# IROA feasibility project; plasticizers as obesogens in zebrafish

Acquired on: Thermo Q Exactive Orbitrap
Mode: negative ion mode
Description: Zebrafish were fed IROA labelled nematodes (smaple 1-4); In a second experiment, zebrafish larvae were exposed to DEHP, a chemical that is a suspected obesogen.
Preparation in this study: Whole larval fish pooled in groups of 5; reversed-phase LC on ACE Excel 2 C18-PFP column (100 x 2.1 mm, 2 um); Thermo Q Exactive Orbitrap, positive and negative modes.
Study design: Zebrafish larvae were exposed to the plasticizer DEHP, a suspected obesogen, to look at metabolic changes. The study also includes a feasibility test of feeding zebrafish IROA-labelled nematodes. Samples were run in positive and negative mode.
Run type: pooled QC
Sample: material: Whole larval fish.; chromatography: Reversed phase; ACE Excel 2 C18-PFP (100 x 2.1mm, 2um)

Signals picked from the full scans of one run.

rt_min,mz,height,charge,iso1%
1.20,188.020,1.2e5,-,-
1.20,208.983,7.4e4,-,-
1.21,144.030,2.9e5,-,-
1.21,313.052,1.9e5,-,-
1.21,135.030,3.5e5,-,-
1.21,232.975,2.8e5,-,-
1.21,105.019,2.7e5,-,-
1.21,245.027,2.2e5,-,-
1.21,209.030,7.5e4,-,-
1.21,128.035,2.7e5,-,-
1.21,264.966,8.2e4,-,-
1.21,176.039,6.2e4,-,-
1.22,72.992,4.0e5,-,-
1.22,197.068,3.5e5,-,-
1.22,119.035,3.1e5,-,-
1.22,269.026,1.5e5,-,-
1.22,96.960,1.4e5,-,-
1.22,96.969,4.8e5,-,-
1.22,278.125,4.6e5,-,-
1.22,154.062,2.3e5,-,-
1.22,187.001,2.1e5,-,-
1.22,173.009,1.3e5,-,-
1.22,242.078,6.3e4,-,-
1.22,189.033,4.3e5,-,-
1.22,217.082,1.8e5,-,-
1.22,187.049,1.5e5,-,-
1.22,101.024,1.4e5,-,-
1.23,188.093,1.8e5,-,-
1.23,83.024,1.1e5,-,-
1.23,173.093,1.1e5,-,-
1.23,262.971,1.7e5,-,-
1.23,232.939,9.9e4,-,-
1.23,163.061,8.6e4,-,-
1.24,146.983,3.3e5,-,-
1.24,306.962,1.4e5,-,-
1.24,148.980,1.2e5,-,-
1.24,169.062,1.8e5,-,-
1.24,174.041,6.5e4,-,-
1.24,89.075,1.2e5,-,-
1.25,88.900,1.1e5,-,-
1.25,202.005,6.3e4,-,-
1.25,187.108,2.4e5,1,10
1.25,88.983,2.5e5,-,-
1.25,324.093,1.1e5,1,9
1.25,165.022,6.8e4,-,-
1.26,231.068,1.2e5,-,-
1.26,245.065,7.1e4,-,-
1.26,118.015,7.2e4,-,-
1.26,148.025,7.2e4,-,-
1.27,218.982,3.1e5,1,5
1.27,207.051,6.4e4,-,-
1.27,146.028,4.8e5,-,-
1.27,130.014,8.5e4,-,-
1.28,88.004,2.3e5,-,-
1.28,91.028,1.3e5,-,-
1.29,206.067,8.4e4,-,-
1.29,129.031,6.8e4,-,-
1.29,100.988,6.4e4,-,-
1.30,89.075,1.4e5,-,-
1.30,88.899,1.2e5,-,-
1.30,88.935,6.4e4,-,-
1.30,146.046,1.8e5,-,-
1.31,88.901,7.5e4,-,-
1.32,84.990,7.7e4,-,-
1.34,335.109,1.3e5,-,-
1.34,291.084,5.0e5,1,13
1.34,245.077,3.8e5,1,10
1.34,335.074,1.2e5,-,-
1.35,84.990,8.3e4,-,-
1.35,281.054,1.7e5,1,13
1.35,146.946,6.9e4,-,-
1.37,84.990,8.7e4,-,-
1.38,216.030,3.9e5,1,7
1.38,175.072,6.6e4,-,-
1.38,89.075,1.3e5,-,-
1.38,278.002,1.2e5,1,7
1.38,132.995,8.0e4,-,-
1.38,100.988,7.7e4,-,-
1.38,260.057,6.7e4,-,-
1.38,204.980,6.3e4,-,-
1.39,260.021,8.8e4,-,-
1.40,174.041,2.2e5,-,-
1.40,153.030,1.0e5,-,-
1.41,333.056,5.0e5,1,15
1.41,355.040,7.3e4,1,12
1.41,311.049,1.3e5,1,12
1.41,90.027,2.5e5,-,-
1.43,129.031,9.4e4,-,-
1.44,227.103,6.7e4,-,-
1.46,201.968,8.7e4,-,-
1.47,88.966,1.3e5,-,-
1.48,119.035,1.5e5,-,-
1.48,100.988,6.4e4,-,-
1.49,232.902,7.5e4,-,-
1.49,198.936,9.0e4,-,-
1.50,259.007,7.7e4,-,-
1.51,185.057,3.9e5,1,10
1.51,89.075,2.0e5,-,-
1.51,88.899,1.2e5,-,-
1.51,89.010,1.5e5,-,-
1.51,88.901,8.4e4,-,-
1.52,216.930,8.0e4,-,-
1.53,306.926,5.0e5,-,-
1.53,186.965,8.1e4,-,-
1.53,184.097,1.4e5,1,12
1.55,346.056,1.4e5,1,17
1.55,164.927,8.6e4,-,-
1.56,90.027,1.4e5,-,-
1.56,418.904,9.3e4,-,-
1.56,173.056,6.9e4,-,-
1.57,100.988,6.5e4,-,-
1.58,258.977,8.9e4,-,-
1.58,240.997,1.3e5,1,7
1.58,85.029,8.8e4,-,-
1.59,89.075,1.7e5,-,-
1.59,88.899,1.4e5,-,-
1.59,167.046,9.2e4,1,9
1.59,228.959,1.9e5,-,-
1.59,101.024,1.4e5,-,-
1.60,197.006,2.7e5,-,-
1.60,123.056,1.8e5,1,5
1.60,219.992,1.4e5,-,-
1.60,85.029,8.9e4,-,-
1.60,176.002,6.3e4,-,-
1.62,146.961,1.5e5,-,-
1.62,178.984,1.0e5,-,-
1.64,131.035,6.4e4,-,-
1.64,115.004,1.2e5,-,-
1.64,172.940,1.3e5,-,-
1.64,188.913,6.2e4,-,-
1.65,262.935,1.8e5,-,-
1.65,116.035,1.6e5,1,4
1.67,267.109,1.0e5,1,14
1.67,240.928,6.2e4,-,-
1.67,312.942,1.6e5,1,9
1.67,242.943,8.1e4,-,-
1.67,156.975,3.5e5,-,-
1.67,89.075,9.1e4,-,-
1.67,88.899,8.0e4,-,-
1.68,218.946,2.0e5,1,7
1.68,84.990,1.0e5,-,-
1.68,190.928,8.5e4,-,-
1.68,102.956,7.1e4,-,-
1.70,146.939,7.1e4,-,-
1.70,88.901,9.7e4,-,-
1.71,160.061,5.0e5,1,8
1.71,103.040,2.2e5,1,3
1.71,88.899,1.1e5,-,-
1.72,89.075,1.5e5,-,-
1.74,88.965,1.7e5,-,-
1.74,253.093,3.3e5,1,15
1.74,72.992,2.4e5,-,-
1.74,257.994,2.2e5,1,9
1.74,347.040,1.5e5,1,15
1.74,185.994,1.2e5,-,-
1.74,301.983,8.3e4,-,-
1.74,150.017,1.7e5,-,-
1.74,341.031,8.8e4,-,-
1.75,226.013,8.5e4,-,-
1.75,345.973,8.3e4,-,-
1.75,256.094,7.2e4,-,-
1.75,165.005,9.4e4,-,-
1.75,129.032,9.7e4,-,-
1.76,380.016,7.4e4,-,-
1.76,424.007,6.3e4,-,-
1.77,172.024,1.9e5,-,-
1.77,126.020,1.2e5,-,-
1.77,390.976,7.1e4,-,-
1.77,296.064,4.5e5,-,-
1.77,88.901,1.2e5,-,-
1.77,502.039,8.3e4,-,-
1.78,189.002,3.1e5,-,-
1.78,268.033,1.2e5,-,-
1.78,166.793,2.4e5,-,-
1.78,88.899,9.8e4,-,-
1.79,285.012,3.9e5,-,-
1.79,693.083,7.7e4,-,-
1.79,81.008,6.4e4,-,-
1.79,167.245,3.4e5,-,-
1.79,166.800,2.0e5,-,-
1.79,335.689,1.5e5,-,-
1.79,89.075,1.4e5,-,-
1.79,373.004,7.0e4,-,-
1.79,334.401,6.4e4,-,-
1.79,124.014,3.7e5,-,-
1.79,384.958,3.1e5,-,-
1.79,462.991,2.5e5,1,22
1.79,447.027,7.2e4,-,-
1.79,306.994,6.4e4,-,-
1.79,934.135,6.2e4,-,-
1.80,334.041,3.4e5,-,-
1.80,397.048,2.8e5,-,-
1.80,671.105,7.9e4,-,-
1.80,556.996,6.6e4,-,-
1.80,303.021,2.4e5,-,-
1.80,525.061,1.8e5,-,-
1.80,185.032,1.7e5,-,-
1.80,547.042,1.5e5,-,-
1.80,142.026,1.3e5,-,-
1.80,503.079,1.4e5,-,-
1.80,291.022,7.3e4,-,-
1.80,96.020,6.7e4,-,-
1.81,541.027,2.4e5,1,22
1.81,183.015,1.4e5,-,-
1.81,356.023,8.5e4,-,-
1.82,167.245,2.5e5,-,-
1.82,90.027,9.6e4,-,-
1.82,335.685,8.7e4,-,-
1.82,264.987,7.0e4,-,-
1.82,419.001,1.6e5,-,-
1.82,100.988,8.1e4,-,-
1.82,334.404,7.0e4,-,-
1.83,134.994,1.5e5,-,-
1.83,88.900,1.2e5,-,-
1.83,359.048,1.9e5,-,-
1.84,235.008,4.7e5,1,8
1.84,381.031,2.3e5,-,-
1.84,340.968,9.8e4,-,-
1.84,173.009,7.8e4,-,-
1.84,224.980,7.3e4,-,-
1.84,296.979,2.6e5,1,6
1.85,217.016,7.3e4,-,-
1.85,111.009,2.9e5,-,-
1.86,302.996,2.2e5,1,11
1.86,130.051,3.4e5,-,-
1.86,100.988,7.0e4,-,-
1.87,89.075,1.9e5,-,-
1.87,88.965,1.5e5,-,-
1.88,88.899,1.4e5,-,-
1.88,88.965,1.4e5,-,-
1.88,165.005,7.2e4,-,-
1.89,89.011,1.3e5,-,-
1.89,145.062,8.8e4,-,-
1.90,146.939,7.2e4,-,-
1.90,151.007,6.3e4,-,-
1.91,84.990,1.0e5,-,-
1.91,157.012,7.4e4,-,-
1.91,96.960,6.3e4,-,-
1.92,242.943,7.3e4,-,-
1.92,89.076,6.8e4,-,-
1.94,173.045,1.1e5,-,-
1.95,89.075,1.9e5,-,-
1.95,221.054,3.4e5,1,10
1.95,88.899,1.7e5,-,-
1.95,265.044,1.4e5,-,-
1.95,197.056,7.0e4,-,-
1.95,100.988,6.8e4,-,-
1.95,283.024,1.1e5,1,15
1.96,173.093,8.8e4,-,-
1.97,89.010,1.6e5,-,-
1.97,289.106,8.2e4,-,-
1.98,137.035,9.2e4,-,-
1.98,132.995,7.6e4,-,-
1.99,247.008,1.0e5,-,-
1.99,271.031,1.1e5,1,8
1.99,100.988,8.0e4,-,-
1.99,181.036,5.3e5,1,6
1.99,203.019,3.9e5,1,7
1.99,137.047,2.0e5,1,5
1.99,136.028,1.5e5,-,-
1.99,171.007,1.4e5,-,-
2.00,232.974,1.2e5,-,-
2.01,72.992,2.0e5,-,-
2.01,146.961,1.7e5,-,-
2.01,89.010,1.5e5,-,-
2.01,89.075,9.1e4,-,-
2.01,271.006,8.2e4,-,-
2.01,88.966,1.5e5,-,-
2.01,115.004,1.1e5,-,-
2.01,161.009,4.3e5,1,7
2.02,190.928,8.5e4,-,-
2.02,164.927,7.6e4,-,-
2.03,129.019,1.6e5,-,-
2.04,222.991,2.0e5,-,-
2.05,100.988,7.0e4,-,-
2.08,232.998,3.4e5,1,7
2.08,276.987,1.3e5,-,-
2.08,160.999,1.1e5,-,-
2.08,221.066,8.4e4,-,-
2.08,229.069,3.8e5,1,9
2.08,215.018,3.1e5,1,6
2.08,147.030,2.4e5,1,7
2.08,291.039,1.1e5,1,8
2.08,143.032,8.8e4,-,-
2.09,215.073,6.4e4,-,-
2.09,89.010,1.5e5,-,-
2.10,89.075,1.2e5,-,-
2.11,184.000,1.2e5,-,-
2.14,88.899,1.1e5,-,-
2.14,198.936,9.1e4,-,-
2.14,89.075,1.6e5,-,-
2.15,242.943,6.9e4,-,-
2.15,88.901,1.2e5,-,-
2.17,188.056,1.4e5,1,12
2.17,133.051,1.9e5,1,8
2.17,102.956,7.1e4,-,-
2.18,72.993,2.5e5,-,-
2.18,304.034,7.9e4,-,-
2.18,100.988,6.6e4,-,-
2.18,88.899,1.1e5,-,-
2.19,198.075,3.6e5,1,9
2.19,198.038,1.1e5,-,-
2.19,88.040,8.6e4,-,-
2.19,260.045,2.5e5,1,9
2.19,174.077,9.8e4,1,6
2.20,152.047,1.1e5,-,-
2.20,145.036,1.3e5,-,-
2.21,89.075,1.9e5,-,-
2.22,88.899,1.3e5,-,-
2.22,162.839,6.5e4,-,-
2.23,88.965,1.5e5,-,-
2.23,160.842,6.7e4,-,-
2.24,89.011,9.2e4,-,-
2.24,185.007,2.0e5,1,5
2.25,188.002,2.2e5,-,-
2.25,72.992,2.0e5,-,-
2.25,257.028,1.4e5,1,13
2.25,139.001,1.2e5,-,-
2.25,99.008,1.2e5,-,-
2.25,100.988,8.0e4,-,-
2.25,174.978,6.5e4,-,-
2.26,73.029,3.2e5,-,-
2.26,228.996,2.6e5,-,-
2.27,243.049,2.0e5,1,9
2.28,88.966,1.5e5,-,-
2.29,215.073,2.0e5,-,-
2.29,162.995,6.3e4,-,-
2.29,291.039,1.6e5,-,-
2.29,101.024,1.1e5,-,-
2.29,100.988,7.7e4,-,-
2.29,89.075,1.6e5,-,-
2.30,215.018,4.4e5,-,-
2.30,160.999,1.3e5,-,-
2.30,88.901,9.2e4,-,-
2.30,232.998,3.1e5,-,-
2.30,88.899,1.6e5,-,-
2.30,143.032,1.4e5,-,-
2.30,320.977,8.2e4,-,-
2.31,276.987,1.2e5,-,-
2.33,88.964,1.4e5,-,-
2.34,89.010,1.6e5,-,-
2.37,89.075,1.9e5,-,-
2.37,88.965,1.6e5,-,-
2.37,88.902,9.3e4,-,-
2.38,88.899,1.5e5,-,-
2.38,173.009,4.3e5,1,7
2.39,129.019,1.6e5,1,4
2.39,146.939,7.6e4,-,-
2.40,242.943,8.6e4,-,-
2.41,232.902,7.4e4,-,-
2.42,190.928,8.2e4,-,-
2.42,100.988,7.0e4,-,-
2.44,219.014,8.3e4,-,-
2.45,263.004,6.5e4,-,-
2.46,197.068,1.8e5,-,-
2.46,241.022,3.1e5,1,8
2.46,88.899,1.4e5,-,-
2.47,194.049,1.3e5,-,-
2.47,100.988,8.5e4,-,-
2.47,148.954,7.7e4,-,-
2.47,174.077,1.7e5,1,10
2.48,132.995,1.2e5,-,-
2.48,72.993,2.2e5,-,-
2.48,88.901,1.0e5,-,-
2.48,136.108,9.6e4,-,-
2.48,304.034,8.1e4,-,-
2.49,198.074,4.6e5,-,-
2.50,260.046,2.8e5,1,11
2.50,266.062,6.5e4,-,-
2.50,89.075,1.9e5,-,-
2.50,117.019,1.2e5,-,-
2.51,146.946,6.6e4,-,-
2.53,89.011,6.7e4,-,-
2.54,89.075,2.2e5,-,-
2.56,171.041,1.1e5,-,-
2.57,88.965,1.5e5,-,-
2.58,128.071,2.4e5,-,-
2.58,155.082,2.2e5,1,8
2.58,222.044,1.0e5,-,-
2.63,100.988,6.7e4,-,-
2.64,89.075,1.5e5,-,-
2.65,88.899,1.4e5,-,-
2.66,89.076,7.4e4,-,-
2.67,88.901,7.5e4,-,-
2.69,89.011,1.3e5,-,-
2.69,147.066,9.9e4,-,-
2.70,88.899,1.1e5,-,-
2.71,89.075,1.7e5,-,-
2.71,88.901,9.8e4,-,-
2.72,100.988,7.0e4,-,-
2.72,89.010,1.5e5,-,-
2.76,203.049,7.3e4,-,-
2.76,100.988,6.4e4,-,-
2.78,305.063,8.7e4,-,-
2.78,311.050,1.1e5,-,-
2.78,111.019,9.4e4,-,-
2.78,357.055,7.7e4,1,25
2.78,100.988,7.1e4,-,-
2.78,279.038,4.5e5,1,12
2.78,89.076,1.2e5,-,-
